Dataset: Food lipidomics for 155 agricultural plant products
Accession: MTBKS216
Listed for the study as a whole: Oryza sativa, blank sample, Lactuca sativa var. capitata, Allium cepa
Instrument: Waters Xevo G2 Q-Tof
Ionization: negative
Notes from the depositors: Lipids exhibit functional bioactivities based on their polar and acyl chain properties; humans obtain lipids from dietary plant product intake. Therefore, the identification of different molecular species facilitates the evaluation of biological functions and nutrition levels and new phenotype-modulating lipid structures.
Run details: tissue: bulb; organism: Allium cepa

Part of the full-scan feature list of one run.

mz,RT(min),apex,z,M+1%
201.9591,7.92,2.5e2,-,-
123.0563,7.93,2.4e2,-,-
187.9396,7.93,2.6e2,-,-
854.4939,7.93,2.0e2,-,-
1120.9198,7.94,5.3e2,-,-
106.0418,7.94,3.0e2,-,-
127.0489,7.94,2.1e2,-,-
160.8453,7.95,2.4e2,-,-
124.0515,7.95,2.0e2,-,-
691.4315,7.95,4.5e2,-,-
110.0347,7.95,3.3e2,-,-
320.7131,7.95,2.7e2,-,-
221.8470,7.96,4.6e2,-,-
199.8037,7.96,4.2e2,-,-
430.6289,7.96,2.5e2,-,-
101.9359,7.96,1.9e2,-,-
219.8460,7.96,5.8e2,-,-
139.0095,7.96,3.0e2,-,-
255.8230,7.97,2.9e2,-,-
961.7599,7.97,2.2e2,-,-
1092.9039,7.97,2.2e2,-,-
162.8386,7.97,1.8e2,-,-
1121.9370,7.97,2.1e2,-,-
870.6191,7.98,2.2e2,-,-
695.4672,7.99,5.1e2,-,-
691.4379,8.00,6.0e2,1,64
257.8220,8.00,2.0e2,-,-
134.0363,8.00,2.0e2,-,-
187.9413,8.01,2.6e2,-,-
322.7041,8.01,2.1e2,-,-
318.7121,8.02,2.1e2,-,-
125.0386,8.03,1.8e2,-,-
122.0381,8.03,2.2e2,-,-
146.8774,8.04,2.4e2,-,-
756.4434,8.04,2.2e2,-,-
1118.9518,8.05,4.3e2,-,-
671.4586,8.05,4.7e2,1,39
139.0041,8.05,1.9e2,-,-
575.5699,8.07,2.6e2,-,-
115.9188,8.07,2.0e2,-,-
123.0530,8.07,1.8e2,-,-
136.0514,8.08,4.4e2,-,-
257.8179,8.08,2.6e2,-,-
124.0518,8.08,2.2e2,-,-
697.4755,8.08,2.7e2,-,-
120.0553,8.10,1.8e2,-,-
320.7149,8.10,5.3e2,-,-
195.8151,8.10,4.5e2,-,-
219.8406,8.10,6.4e2,-,-
691.4404,8.10,4.4e2,-,-
137.0097,8.10,3.0e2,-,-
216.9112,8.12,2.2e2,-,-
695.4695,8.12,6.0e2,-,-
134.0355,8.12,3.1e2,-,-
673.4862,8.13,2.2e2,-,-
695.4581,8.13,5.0e2,-,-
1118.9199,8.14,2.1e2,1,94
1122.9489,8.15,3.2e2,-,-
106.0378,8.15,2.6e2,-,-
146.8788,8.15,1.8e2,-,-
123.0558,8.16,3.3e2,-,-
697.4780,8.17,3.6e2,-,-
221.8443,8.17,3.6e2,-,-
124.0509,8.17,2.2e2,-,-
187.9453,8.18,2.4e2,-,-
255.8273,8.18,2.4e2,-,-
159.9795,8.18,1.8e2,-,-
139.0082,8.18,2.5e2,-,-
127.0512,8.18,4.4e2,-,-
136.0510,8.18,4.3e2,-,-
106.0388,8.18,2.8e2,-,-
160.8404,8.19,3.1e2,-,-
485.2881,8.19,2.5e2,-,-
123.0558,8.19,3.3e2,-,-
755.4433,8.19,1.9e2,-,-
691.4392,8.20,3.4e2,-,-
171.9465,8.20,3.1e2,-,-
322.7194,8.20,3.6e2,-,-
142.8832,8.20,3.5e2,-,-
255.8201,8.20,2.4e2,-,-
485.2766,8.20,2.1e2,-,-
195.8152,8.21,5.9e2,-,-
767.4283,8.21,2.4e2,-,-
150.0679,8.21,2.0e2,-,-
696.4712,8.22,3.0e2,-,-
324.7149,8.22,2.7e2,-,-
107.0242,8.22,3.2e2,-,-
692.4418,8.22,2.5e2,-,-
219.8453,8.23,6.2e2,-,-
671.4574,8.23,5.4e2,-,-
159.9762,8.23,3.8e2,-,-
694.4563,8.23,3.2e2,-,-
142.8859,8.23,3.4e2,-,-
697.4773,8.23,3.2e2,1,54
101.9281,8.23,1.8e2,-,-
693.4463,8.23,3.5e2,-,-
320.7203,8.24,2.5e2,-,-
870.6078,8.24,1.9e2,-,-
286.7552,8.25,2.0e2,-,-
591.5999,8.25,1.9e2,-,-
124.0522,8.25,1.9e2,-,-
697.4857,8.26,3.6e2,-,-
107.0256,8.27,1.9e2,-,-
245.9449,8.27,2.3e2,-,-
691.4377,8.28,5.4e2,-,-
590.5922,8.28,3.5e2,-,-
221.8437,8.28,3.3e2,-,-
485.2802,8.28,2.1e2,-,-
257.8231,8.28,2.0e2,-,-
767.4002,8.28,1.8e2,-,-
106.0407,8.28,3.5e2,-,-
692.4538,8.28,2.8e2,-,-
134.0358,8.28,2.7e2,-,-
195.8108,8.28,6.3e2,-,-
672.4774,8.28,5.3e2,-,-
693.4530,8.29,5.5e2,-,-
670.4539,8.29,5.4e2,-,-
767.4214,8.29,2.5e2,-,-
124.0518,8.30,2.1e2,-,-
130.0421,8.31,2.0e2,-,-
142.8819,8.31,4.4e2,-,-
146.9692,8.31,1.9e2,-,-
150.0646,8.31,1.8e2,-,-
219.8448,8.32,3.5e2,-,-
789.3975,8.32,2.2e2,-,-
106.0378,8.33,2.0e2,-,-
159.9753,8.33,1.8e2,-,-
216.9103,8.34,3.4e2,-,-
696.4555,8.34,3.1e2,-,-
693.4466,8.34,4.0e2,1,70
691.4385,8.34,3.7e2,-,-
101.9278,8.34,2.6e2,-,-
101.9345,8.34,2.8e2,-,-
138.0252,8.35,1.9e2,-,-
692.4264,8.36,5.6e2,-,-
320.7110,8.36,3.7e2,-,-
142.8818,8.36,3.3e2,-,-
136.8897,8.37,4.9e2,-,-
842.5862,8.37,2.6e2,-,-
221.8425,8.37,2.3e2,-,-
139.0049,8.37,2.0e2,-,-
693.4573,8.38,5.7e2,-,-
134.8953,8.38,2.0e2,-,-
322.7194,8.39,4.1e2,-,-
195.8142,8.39,3.8e2,-,-
697.4767,8.39,3.4e2,-,-
159.9792,8.39,2.1e2,-,-
695.4741,8.40,4.3e2,-,-
755.4292,8.40,4.0e2,-,-
255.8231,8.40,1.8e2,-,-
697.4834,8.40,3.0e2,-,-
195.8108,8.41,4.8e2,-,-
670.4562,8.41,4.5e2,-,-
322.7155,8.41,4.3e2,-,-
142.8849,8.41,2.1e2,-,-
123.0557,8.41,3.4e2,-,-
124.0537,8.42,5.0e2,-,-
672.4597,8.42,3.7e2,-,-
221.8346,8.42,2.0e2,-,-
134.0369,8.42,2.3e2,-,-
138.0176,8.42,2.2e2,-,-
106.0416,8.44,2.5e2,-,-
187.9419,8.44,2.1e2,-,-
139.0489,8.44,2.0e2,-,-
159.9783,8.45,2.9e2,-,-
142.8852,8.45,2.2e2,-,-
695.4613,8.45,3.5e2,-,-
146.9662,8.45,2.5e2,-,-
125.0341,8.46,1.9e2,-,-
121.0361,8.47,2.0e2,-,-
130.0407,8.47,4.2e2,-,-
221.8479,8.47,3.6e2,-,-
101.9390,8.47,1.8e2,-,-
197.8113,8.47,4.6e2,-,-
123.0560,8.48,2.3e2,-,-
324.7112,8.48,4.1e2,-,-
670.4545,8.48,4.1e2,-,-
754.4325,8.48,1.8e2,-,-
691.4436,8.49,4.0e2,-,-
697.4852,8.49,3.2e2,-,-
692.4221,8.49,1.8e2,-,-
106.0407,8.49,1.9e2,-,-
870.6310,8.49,3.1e2,-,-
182.8383,8.50,2.5e2,-,-
144.8832,8.51,4.3e2,-,-
142.8809,8.51,3.1e2,-,-
695.4596,8.51,4.3e2,-,-
197.8069,8.52,6.1e2,-,-
691.4279,8.52,4.4e2,-,-
219.8454,8.52,3.8e2,-,-
693.4428,8.52,6.0e2,-,-
322.7183,8.52,4.9e2,-,-
159.9817,8.52,2.6e2,-,-
124.0533,8.53,2.2e2,-,-
320.7172,8.53,6.6e2,-,-
221.8407,8.54,4.5e2,-,-
672.4595,8.54,2.9e2,-,-
693.4522,8.54,4.5e2,-,-
146.9630,8.54,2.2e2,-,-
121.0397,8.54,1.9e2,-,-
